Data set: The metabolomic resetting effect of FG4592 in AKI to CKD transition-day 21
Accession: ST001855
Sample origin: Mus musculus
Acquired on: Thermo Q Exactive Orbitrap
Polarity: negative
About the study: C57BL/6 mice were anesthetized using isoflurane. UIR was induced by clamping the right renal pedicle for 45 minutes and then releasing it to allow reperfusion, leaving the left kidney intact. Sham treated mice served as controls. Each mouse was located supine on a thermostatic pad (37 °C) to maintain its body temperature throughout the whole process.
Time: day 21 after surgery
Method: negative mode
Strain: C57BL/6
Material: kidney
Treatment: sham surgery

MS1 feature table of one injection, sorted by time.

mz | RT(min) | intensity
87.007 | 2.89 | 4.3e5
166.043 | 2.89 | 3.5e4
255.881 | 2.89 | 3.0e4
145.049 | 2.90 | 1.8e5
152.022 | 2.90 | 1.1e5
114.987 | 2.90 | 3.2e4
144.065 | 2.91 | 4.3e5
137.023 | 2.91 | 2.6e5
152.028 | 2.92 | 5.9e5
234.987 | 2.92 | 1.0e5
130.982 | 2.94 | 4.8e5
144.065 | 2.94 | 4.1e5
236.984 | 2.94 | 3.4e4
250.951 | 2.95 | 5.6e5
303.060 | 2.95 | 1.3e5
96.968 | 2.95 | 1.3e5
116.070 | 2.96 | 6.3e5
152.022 | 2.96 | 2.4e5
214.021 | 2.96 | 1.2e5
265.007 | 2.96 | 1.2e5
280.086 | 2.96 | 6.9e4
251.951 | 2.96 | 5.7e4
325.042 | 2.96 | 4.9e4
248.957 | 2.96 | 3.8e4
219.014 | 2.96 | 3.7e4
280.984 | 2.96 | 2.9e4
108.019 | 2.96 | 2.6e4
160.975 | 2.97 | 3.3e5
117.018 | 2.97 | 2.7e5
137.023 | 2.97 | 2.5e5
302.065 | 2.97 | 3.5e4
309.047 | 2.97 | 2.8e4
122.023 | 2.98 | 4.9e5
318.029 | 2.98 | 2.5e5
370.137 | 2.98 | 1.4e5
281.099 | 2.98 | 1.3e5
147.029 | 2.98 | 1.3e5
146.081 | 2.98 | 7.5e4
152.034 | 2.98 | 5.7e4
256.077 | 2.98 | 4.3e4
130.982 | 2.98 | 4.9e5
87.007 | 2.98 | 4.5e5
121.028 | 2.98 | 3.1e5
118.050 | 2.98 | 2.7e5
116.034 | 2.98 | 2.3e5
104.034 | 2.98 | 2.0e5
254.080 | 2.98 | 1.3e5
437.215 | 2.98 | 7.6e4
322.077 | 2.98 | 6.4e4
115.919 | 3.00 | 2.5e5
150.041 | 3.00 | 7.4e4
230.012 | 3.00 | 4.2e4
176.046 | 3.00 | 3.0e4
132.037 | 3.00 | 2.5e4
234.956 | 3.00 | 5.6e5
136.027 | 3.00 | 3.3e5
171.007 | 3.00 | 1.6e5
203.005 | 3.00 | 9.5e4
249.012 | 3.00 | 7.4e4
203.018 | 3.00 | 6.1e4
173.004 | 3.00 | 5.6e4
181.036 | 3.00 | 4.8e4
293.052 | 3.00 | 4.1e4
235.955 | 3.00 | 4.1e4
362.992 | 3.00 | 3.6e4
179.045 | 3.00 | 3.4e4
116.919 | 3.00 | 3.3e4
448.082 | 3.00 | 2.7e4
244.068 | 3.01 | 3.0e5
88.986 | 3.01 | 9.6e4
316.999 | 3.01 | 5.9e4
264.990 | 3.01 | 3.1e4
186.022 | 3.02 | 4.1e4
260.046 | 3.02 | 3.5e4
476.094 | 3.03 | 1.1e5
215.032 | 3.03 | 4.8e4
117.018 | 3.04 | 2.3e5
100.932 | 3.04 | 2.7e4
130.982 | 3.05 | 4.4e5
116.034 | 3.05 | 2.1e5
145.097 | 3.05 | 2.0e5
166.050 | 3.05 | 1.4e5
187.108 | 3.05 | 7.2e4
167.045 | 3.05 | 3.0e4
269.126 | 3.05 | 2.6e4
129.018 | 3.05 | 1.7e5
118.050 | 3.07 | 2.3e5
145.049 | 3.07 | 1.7e5
148.951 | 3.07 | 4.3e4
219.014 | 3.07 | 2.7e4
117.018 | 3.08 | 2.3e5
662.103 | 3.08 | 3.0e4
188.056 | 3.11 | 2.5e4
160.975 | 3.12 | 3.4e5
137.023 | 3.12 | 2.6e5
116.070 | 3.12 | 6.0e5
130.982 | 3.12 | 4.8e5
188.092 | 3.12 | 5.5e4
349.996 | 3.13 | 4.5e4
117.018 | 3.14 | 2.3e5
